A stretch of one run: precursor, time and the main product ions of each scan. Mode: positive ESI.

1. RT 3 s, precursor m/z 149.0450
65.0390 134
73.0475 381
75.0268 245
91.0580 999
93.0372 467
115.9701 231
116.9663 216
121.0288 425
138.9864 89
149.0450 488

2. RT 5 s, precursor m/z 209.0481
66.0501 137
143.9652 208
146.8679 142
185.9283 203
203.9386 999
209.0484 193

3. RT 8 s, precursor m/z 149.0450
73.0473 325
75.0268 271
91.0579 999
93.0371 477
115.9701 251
116.9669 181
121.0283 337
121.0388 155
131.0324 104
149.0448 440

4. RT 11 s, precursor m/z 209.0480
82.8732 144
101.1033 109
115.9705 141
143.9654 151
185.9286 198
203.9391 999
209.0480 157

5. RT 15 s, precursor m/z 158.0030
58.0658 46
69.0704 44
75.9360 56
78.9976 80
97.0080 344
106.9922 215
116.9619 49
116.9719 83
125.0027 999
134.9724 70

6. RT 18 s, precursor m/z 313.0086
56.9655 136
134.9787 449
152.9893 710
156.9810 100
170.9999 127
174.9914 838
193.0020 999
207.0175 77
234.9944 736
253.0051 338

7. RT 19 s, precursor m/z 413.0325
157.0112 999
188.9965 216
201.0328 172
207.0072 213
207.0266 165
209.0054 349
217.0276 290
235.0020 263
245.0234 746
289.0132 194

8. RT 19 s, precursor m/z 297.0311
91.0578 225
137.0117 471
155.0221 383
157.0110 214
191.0222 437
219.0177 460
236.9841 208
237.0280 896
266.9997 310
283.0302 999

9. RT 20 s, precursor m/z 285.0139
134.9788 670
152.9892 999
165.0073 180
170.9999 143
184.9923 138
207.0000 128
218.8506 166
225.0104 582
225.0374 129
243.0205 168

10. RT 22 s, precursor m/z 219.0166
116.9660 79
130.9820 202
137.0115 100
144.9975 354
151.0182 140
159.0132 999
165.0337 113
191.0212 80
203.1430 102
219.0164 137

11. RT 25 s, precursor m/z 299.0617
130.9816 155
136.8735 54
184.9918 272
212.9868 113
281.0518 67
283.0299 203
285.0269 175
299.0617 999

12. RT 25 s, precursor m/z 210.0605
55.9351 67
90.9484 62
116.9663 132
118.9248 61
130.9818 662
144.9974 999
168.9971 62
180.9613 89
185.0286 742
187.0443 176

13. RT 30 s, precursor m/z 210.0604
116.9662 120
130.9819 644
144.9975 999
149.0847 45
155.1463 46
161.0832 45
166.9817 59
171.0127 67
185.0288 764
187.0444 156

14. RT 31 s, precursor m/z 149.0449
65.0391 354
73.0474 385
75.0268 286
91.0580 999
93.0367 417
104.0653 124
121.0289 713
121.0373 114
149.0446 525

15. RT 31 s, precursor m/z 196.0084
55.9351 67
80.9457 96
116.9664 312
130.9820 999
144.9975 337
153.9979 183
156.9980 112
171.0131 497
172.9926 464
178.0860 66

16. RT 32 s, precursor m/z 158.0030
72.0814 39
78.9975 78
97.0080 340
106.9922 190
113.0599 44
125.0026 999
148.0184 33

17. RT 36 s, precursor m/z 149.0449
62.0467 114
65.0390 234
73.0472 451
75.0267 365
91.0579 999
93.0366 380
121.0289 635
149.0447 700

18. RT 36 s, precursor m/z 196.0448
55.9351 50
116.9664 283
130.9819 999
142.9822 49
144.9974 256
153.9979 171
156.9977 104
171.0129 629
172.9922 278
178.0856 50

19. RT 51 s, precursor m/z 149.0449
65.0391 110
73.0473 427
75.0267 294
91.0580 999
93.0371 510
115.9701 219
121.0288 407
121.0643 119
138.9857 134
149.0450 366

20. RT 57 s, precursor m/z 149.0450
73.0475 561
75.0264 207
91.0579 999
93.0375 482
115.9702 249
116.9667 156
121.0287 459
121.0382 128
133.0139 126
149.0444 475

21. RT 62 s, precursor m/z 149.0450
73.0474 400
75.0264 195
91.0579 999
93.0373 622
93.0703 117
103.0540 127
115.9699 232
121.0286 335
138.9863 109
149.0450 505

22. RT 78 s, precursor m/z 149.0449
73.0474 318
75.0267 283
78.8732 96
91.0577 999
93.0375 493
115.9701 268
116.9666 130
121.0287 472
143.9769 94
149.0449 606

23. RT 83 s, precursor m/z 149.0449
73.0473 300
75.0267 204
91.0578 999
93.0372 513
115.9701 245
116.9664 124
121.0286 416
121.0393 130
138.9863 122
149.0439 586

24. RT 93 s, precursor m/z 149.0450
73.0473 372
75.0267 194
91.0579 999
93.0370 410
115.9702 249
116.9661 202
121.0287 493
121.0650 188
138.9859 155
149.0450 442

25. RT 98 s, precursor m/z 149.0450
73.0473 424
75.0268 354
91.0579 999
93.0374 541
115.9702 369
116.9664 143
121.0291 543
121.0395 135
121.0643 149
149.0448 611

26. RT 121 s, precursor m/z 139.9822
74.0970 45
80.9456 202
98.9560 50
116.9663 999
139.9821 552

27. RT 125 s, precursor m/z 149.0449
65.0392 168
73.0474 457
75.0267 227
91.0579 999
93.0375 451
115.9703 329
116.9664 113
121.0290 486
121.0647 113
149.0447 513

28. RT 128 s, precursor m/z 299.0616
70.0461 51
86.0968 70
91.0576 68
116.1074 68
143.0942 73
222.2244 96
222.2489 114
283.0299 158
285.0273 139
299.0616 999

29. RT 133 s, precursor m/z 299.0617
76.0159 54
85.9605 45
231.2089 43
281.0508 51
283.0300 248
285.0276 85
299.0620 999

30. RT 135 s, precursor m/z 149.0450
73.0473 374
75.0266 218
91.0578 999
93.0372 528
93.0540 111
115.9701 258
121.0286 283
121.0391 128
121.0485 172
149.0438 893

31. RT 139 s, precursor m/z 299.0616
55.9539 46
73.0475 76
266.9991 86
283.0303 219
285.0283 178
299.0613 999

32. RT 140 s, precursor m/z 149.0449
73.0474 543
75.0266 368
91.0579 999
93.0374 623
115.9701 221
116.9668 117
121.0286 396
121.0389 110
133.0142 132
149.0450 577

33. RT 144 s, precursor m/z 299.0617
69.0341 54
91.0578 83
116.0708 65
207.8031 53
247.1671 53
252.9124 57
283.0298 157
285.0283 164
299.0619 999

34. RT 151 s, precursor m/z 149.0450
65.0392 235
73.0473 513
75.0266 382
91.0578 999
93.0369 583
115.9702 166
116.9661 153
121.0286 551
121.0386 228
149.0446 723

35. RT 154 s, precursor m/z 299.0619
69.0341 128
73.0471 60
83.0496 71
91.9087 68
107.0854 91
135.0804 131
224.8497 107
283.0266 134
285.0270 160
299.0620 999

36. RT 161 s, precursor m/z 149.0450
65.0393 185
73.0472 405
75.0267 234
91.0579 999
93.0369 458
115.9702 202
121.0292 483
121.0380 114
121.0656 118
149.0445 579

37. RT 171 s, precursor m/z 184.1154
61.0111 351
62.9903 94
75.0267 112
77.0059 268
79.0215 472
81.0705 624
93.0372 350
95.0164 999
161.0993 726
184.1152 92

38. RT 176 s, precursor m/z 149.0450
65.0392 249
73.0473 322
75.0267 282
91.0580 999
93.0373 473
115.9705 239
121.0289 495
121.0385 127
138.9861 111
149.0451 582

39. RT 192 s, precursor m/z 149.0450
65.0393 152
73.0473 373
75.0266 321
86.9350 118
91.0579 999
93.0366 368
115.9699 209
121.0283 469
121.0383 168
149.0440 508

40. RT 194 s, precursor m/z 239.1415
56.0502 48
57.0704 59
98.0183 94
124.1199 77
138.0493 614
139.0527 435
142.1225 406
143.1262 999
183.0783 42
239.1415 572

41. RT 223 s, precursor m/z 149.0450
65.0395 163
73.0474 312
75.0267 180
91.0581 999
93.0369 422
121.0286 452
149.0454 505

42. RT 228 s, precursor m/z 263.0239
55.9351 386
122.0728 201
133.0649 999
196.0187 475
209.9976 635
214.0287 304
223.1696 150
228.0073 168
240.0078 168
258.0174 239

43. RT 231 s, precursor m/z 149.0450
64.8914 142
73.0473 488
75.0265 219
91.0581 999
93.0370 502
93.0542 141
115.9701 176
121.0284 599
121.0380 168
149.0445 666

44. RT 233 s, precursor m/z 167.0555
93.0703 396
121.1009 680
139.1236 344
167.0550 999

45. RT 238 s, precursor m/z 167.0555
79.0547 535
107.0855 884
139.1233 474
167.0553 999

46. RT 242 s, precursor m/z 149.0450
65.0394 233
73.0473 336
75.0266 170
91.0578 999
93.0376 508
115.9707 178
121.0286 544
121.0391 142
149.0449 397

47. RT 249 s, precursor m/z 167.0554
58.0174 273
79.0549 426
84.9604 282
90.8881 267
107.0855 459
121.0651 410
121.1014 999
149.0233 397
149.0963 345
167.0548 686

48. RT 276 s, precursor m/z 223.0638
57.0707 380
80.9439 127
91.0580 516
149.0235 999
177.0550 140
205.2568 109
209.0112 167
223.0645 341

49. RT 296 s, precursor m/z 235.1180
155.0189 480
156.9984 114
169.0347 860
171.0138 999
179.0553 103
183.0503 286
197.0661 870
199.0452 508
225.0972 827
227.0763 318

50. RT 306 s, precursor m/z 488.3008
57.0706 99
59.9721 47
74.0971 999
119.0853 159
201.9759 57
325.0063 49

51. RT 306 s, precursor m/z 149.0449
73.0473 369
75.0267 179
91.0580 999
93.0368 376
93.0703 213
105.9309 123
121.0292 556
121.0380 131
121.0647 117
149.0447 559

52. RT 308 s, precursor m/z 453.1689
55.0575 872
118.9361 911
123.8831 911
205.7668 999
315.3451 923

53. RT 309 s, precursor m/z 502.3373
57.0707 123
57.4241 51
64.1358 50
74.0970 999
108.4431 53
119.0859 76
224.3644 113
304.4156 58
461.5767 64

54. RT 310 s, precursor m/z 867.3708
219.0850 244
303.3413 60
437.1920 112
453.1674 999
596.7220 36

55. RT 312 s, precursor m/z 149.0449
73.0474 384
75.0269 190
91.0581 999
93.0370 410
93.0705 211
121.0288 514
121.0389 140
149.0455 533

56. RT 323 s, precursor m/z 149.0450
65.0392 250
73.0474 422
75.0268 368
91.0581 999
93.0369 607
105.0342 164
121.0287 849
121.0372 145
133.0144 177
149.0446 482

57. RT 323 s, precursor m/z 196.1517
61.0112 68
73.0475 53
79.0216 66
81.0705 138
91.0579 999
93.0371 70
105.0734 118
107.0526 138
173.1357 313
196.1511 30

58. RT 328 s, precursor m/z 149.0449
65.0392 217
73.0476 407
75.0269 264
91.0579 999
93.0372 410
121.0290 744
121.0386 181
149.0451 554

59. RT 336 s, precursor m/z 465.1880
118.1510 54
219.2480 160
219.2752 181
465.1878 999

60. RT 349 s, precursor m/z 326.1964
153.0033 84
155.0190 177
171.0138 999
219.0864 53
221.1023 213
237.0971 591
303.1804 379

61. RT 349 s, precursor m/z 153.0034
70.9426 742
93.0703 770
97.0654 999
107.0853 767
125.0960 762
129.9785 714
135.0803 768

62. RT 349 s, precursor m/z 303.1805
153.0036 90
155.0190 185
171.0139 999
221.1023 132
237.0974 360
303.1803 286

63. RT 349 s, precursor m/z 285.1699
153.0034 91
155.0190 216
171.0138 999
221.1024 64
237.0971 190

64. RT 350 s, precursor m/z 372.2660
57.0706 133
73.0473 171
74.0970 999
91.0579 745
92.0568 88
178.8472 70
269.9801 102
285.0086 179
286.0099 263
300.0611 71

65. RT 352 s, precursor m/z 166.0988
115.9643 113
116.9723 54
123.0442 175
133.9744 60
151.0753 999
166.0988 240

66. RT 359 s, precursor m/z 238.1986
59.0318 127
61.0110 118
73.0474 245
75.0267 120
77.0423 240
91.0578 861
93.0371 198
115.0940 315
133.1043 999
215.1825 117

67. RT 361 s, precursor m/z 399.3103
57.0706 492
67.0549 512
69.0705 999
81.0704 802
83.0861 873
95.0860 869
97.1016 644
121.1014 505
339.2892 702
399.3081 588

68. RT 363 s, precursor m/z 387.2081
57.0344 43
57.0706 186
107.0655 45
164.9852 62
221.0825 131
257.0732 73
262.3025 42
275.0831 999
331.1452 621
331.1864 63

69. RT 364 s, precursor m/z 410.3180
57.0706 125
74.0970 999
94.9510 38
126.8742 35
131.9277 33
218.1622 130
218.1889 166
281.1658 78
303.3101 38
303.3458 44

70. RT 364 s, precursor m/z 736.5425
57.0705 134
74.0970 999
383.1395 37
439.2021 61
495.2658 111
551.3232 62
607.3880 32

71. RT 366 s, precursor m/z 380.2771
81.0190 999
94.0268 812
108.0422 157
136.0735 145
150.0890 235
164.1040 172
178.1200 143
193.1435 105
222.1472 443
222.9592 106

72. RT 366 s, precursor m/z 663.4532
55.0283 45
57.0705 240
141.8291 39
327.0776 356
383.1417 445
439.2036 587
495.2654 999
551.3276 376
607.3933 106
663.4594 73

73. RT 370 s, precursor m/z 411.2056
57.0706 43
119.0858 999
120.9442 49
133.0651 288
293.1282 345
299.1782 76
355.1424 166
355.1898 52
355.2396 111
411.2083 109

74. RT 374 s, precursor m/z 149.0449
91.0581 714
93.0702 999
107.0857 595
121.0289 581

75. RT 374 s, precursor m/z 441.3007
57.0706 999
219.2428 90
219.2688 192
227.1049 48
283.1684 81
329.1695 51
339.2318 199
385.2313 98
403.2386 128
423.2880 65

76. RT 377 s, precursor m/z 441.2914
57.0706 55
235.1244 35
253.1350 117
329.1665 264
385.2296 999
441.2926 138

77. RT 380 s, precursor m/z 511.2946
219.9429 89
275.1170 52
481.2844 736
511.2925 999

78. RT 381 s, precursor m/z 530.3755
57.0706 107
74.0970 999
289.0988 32
345.1614 118
401.2235 321
457.2863 70

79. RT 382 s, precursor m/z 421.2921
57.0703 54
179.0314 124
197.0426 165
265.1772 480
291.1558 41
303.3373 35
309.1664 533
309.2006 36
365.2577 100
421.2894 999

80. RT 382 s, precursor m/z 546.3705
57.0706 131
74.0970 999
219.0796 96
219.1066 60
303.3214 32
305.0928 47
361.1560 88
417.2160 125
473.2842 40

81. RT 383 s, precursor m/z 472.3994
57.0706 213
74.0970 999
77.8769 41
145.0996 48
159.9992 45
208.2092 57
218.2082 62
218.2336 383
401.3371 45

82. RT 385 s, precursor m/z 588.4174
57.0706 118
74.0970 999
291.0782 44
347.1406 66
403.2032 112
459.2657 64

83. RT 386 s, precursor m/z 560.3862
57.0706 161
74.0968 72
197.0364 80
220.2812 82
291.0780 380
347.1404 597
403.1411 35
403.2031 999
459.2650 413
515.3287 140

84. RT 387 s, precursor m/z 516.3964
57.0706 280
74.0970 999
291.0777 116
292.0819 125
331.1822 155
348.1444 183
387.2448 706
404.2065 282
415.2386 108
443.3073 273

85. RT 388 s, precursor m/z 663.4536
55.0279 32
57.0706 272
251.0470 31
327.0778 427
383.1405 569
439.2031 679
495.2657 999
551.3284 345
607.3914 77

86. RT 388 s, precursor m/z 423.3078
57.0705 334
283.1679 72
303.3187 117
303.3513 64
311.2139 67
339.2308 67
341.3027 65
367.2759 204
415.3179 67
423.3067 999

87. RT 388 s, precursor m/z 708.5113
55.0281 37
57.0706 153
327.0779 202
383.1404 374
439.2029 586
495.2655 999
551.3281 492
607.3904 291
663.4525 77

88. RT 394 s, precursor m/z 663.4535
55.0282 45
57.0706 210
327.0776 346
383.1404 462
439.2028 648
495.2656 999
551.3281 398
607.3901 95

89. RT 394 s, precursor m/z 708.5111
57.0706 168
217.9742 40
218.0005 88
327.0784 177
383.1404 440
439.2026 576
495.2656 999
551.3287 555
607.3895 335
663.4526 105

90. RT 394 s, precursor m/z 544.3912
57.0706 114
218.9176 32
275.0840 76
331.1455 390
387.2082 586
443.2706 999
499.3332 256

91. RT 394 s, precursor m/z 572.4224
57.0706 123
74.0970 999
331.1457 88
387.2083 168
443.2707 281
499.3340 80

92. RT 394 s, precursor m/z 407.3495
83.0107 149
93.0552 42
147.8572 50
211.1313 46
222.9923 177
263.7318 61
407.3496 999

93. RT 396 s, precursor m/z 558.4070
57.0706 93
217.8079 64
289.0979 83
345.1613 325
401.2237 548
457.2863 999
513.3494 349

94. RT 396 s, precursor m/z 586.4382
57.0705 122
74.0970 999
345.1612 115
401.2235 193
457.2863 345
513.3488 138

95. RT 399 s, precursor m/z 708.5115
57.0706 208
146.9162 44
303.3191 76
327.0795 180
383.1408 501
439.2030 660
495.2659 999
551.3278 546
607.3898 320
663.4534 111

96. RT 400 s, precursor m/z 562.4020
57.0706 146
74.0970 999
303.3161 43
377.1859 116
433.2495 370
489.3122 169

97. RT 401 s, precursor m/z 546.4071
57.0705 115
74.0969 44
218.0488 310
277.0974 271
303.3354 55
333.1193 47
333.1613 525
389.2235 999
445.2862 376
501.3473 135

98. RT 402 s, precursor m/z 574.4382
57.0706 123
74.0970 999
217.9169 77
217.9438 99
277.0986 101
303.3376 33
333.1613 175
389.2241 402
445.2863 155
501.3478 55

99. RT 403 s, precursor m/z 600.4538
57.0706 118
74.0970 999
217.9171 81
217.9438 53
303.1111 32
359.1773 126
415.2391 219
471.3020 552
527.3645 160

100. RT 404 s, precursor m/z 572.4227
57.0705 95
74.0970 98
220.8256 122
303.1165 44
303.3337 39
315.3817 42
359.1765 293
415.2391 584
471.3021 999
527.3644 267

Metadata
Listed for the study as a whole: Botrytis cinerea, Bacillus subtilis
Instrument: Q Exactive HF
Method: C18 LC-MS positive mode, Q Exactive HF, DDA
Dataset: Botrytis-Bacillus - Interaction
